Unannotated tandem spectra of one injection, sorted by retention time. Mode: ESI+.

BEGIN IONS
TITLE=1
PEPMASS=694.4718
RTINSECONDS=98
694.4639 100
184.0721 12
579.5321 11
677.4752 1
677.4198 1
590.3451 1
END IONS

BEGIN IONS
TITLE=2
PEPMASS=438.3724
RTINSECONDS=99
438.3670 100
421.3495 70
281.2486 34
403.3189 34
378.1283 17
277.2012 17
105.0708 15
239.1494 13
385.3073 13
235.1248 10
END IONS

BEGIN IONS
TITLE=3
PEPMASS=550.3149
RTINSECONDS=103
533.2922 100
119.0856 27
237.1654 18
184.0721 18
309.1342 15
133.0649 9
297.1321 8
279.1234 7
399.2194 7
413.2009 6
END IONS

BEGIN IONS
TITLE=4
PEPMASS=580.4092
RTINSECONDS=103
522.3526 100
302.3069 28
301.1403 24
580.4027 24
302.1440 18
184.0721 10
284.2938 7
504.3488 4
399.3344 3
283.2828 3
END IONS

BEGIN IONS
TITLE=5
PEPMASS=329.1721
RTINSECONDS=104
329.1746 100
98.9847 13
312.2995 8
217.0506 6
176.9839 6
250.9968 6
174.9935 5
312.2795 4
131.0827 4
252.9997 4
END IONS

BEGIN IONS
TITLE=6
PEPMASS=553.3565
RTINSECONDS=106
553.3557 100
432.2946 24
122.0712 18
477.2241 2
126.0343 1
493.2708 1
238.1806 1
536.3198 1
536.2968 1
432.1950 1
END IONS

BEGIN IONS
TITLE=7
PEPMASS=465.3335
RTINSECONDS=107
465.3303 100
59.0620 32
235.1466 11
331.1458 6
220.1202 3
301.1468 2
237.1617 2
281.1059 1
197.0710 1
313.1317 1
END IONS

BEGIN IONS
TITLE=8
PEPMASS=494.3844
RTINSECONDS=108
88.1118 100
477.2881 48
351.1401 12
476.2461 9
435.2723 8
434.2638 8
399.0653 8
435.2809 7
434.2894 6
184.0733 6
END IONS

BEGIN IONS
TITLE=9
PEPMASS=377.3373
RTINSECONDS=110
256.9635 100
59.0628 28
341.3656 11
317.0237 8
217.0485 8
261.0469 7
217.0543 6
342.2820 5
317.1248 5
304.1846 5
END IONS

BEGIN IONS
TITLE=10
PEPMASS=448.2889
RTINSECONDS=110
448.2917 100
431.2486 73
431.3398 29
305.1087 23
281.1668 19
305.1241 14
245.1515 8
133.0859 7
366.2758 7
88.1086 7
END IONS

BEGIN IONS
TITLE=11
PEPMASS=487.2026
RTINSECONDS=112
487.1987 100
219.0510 8
353.1241 5
470.2662 4
485.6524 2
59.0608 2
219.0644 1
353.1382 1
469.3010 1
END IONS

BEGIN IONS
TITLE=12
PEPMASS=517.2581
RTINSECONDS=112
517.2574 100
119.0844 26
122.0699 23
456.9435 21
458.2836 18
396.2900 17
111.0908 16
458.3062 15
59.0621 15
396.3054 7
END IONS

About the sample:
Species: Homo sapiens
Treatment: oleic acid 200 uM
Material: cultured hepatoma cells
Medium: delipidated serum DMEM
Genotype: GCKR P446L overexpression
Strain: HuH-7 Lok
Time: 24 h
Method: positive mode QTOF lipidomics
Study: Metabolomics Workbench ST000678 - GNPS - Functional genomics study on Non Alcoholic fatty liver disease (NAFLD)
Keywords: Metabolomics Workbench, ST000678, MS analysis
MassIVE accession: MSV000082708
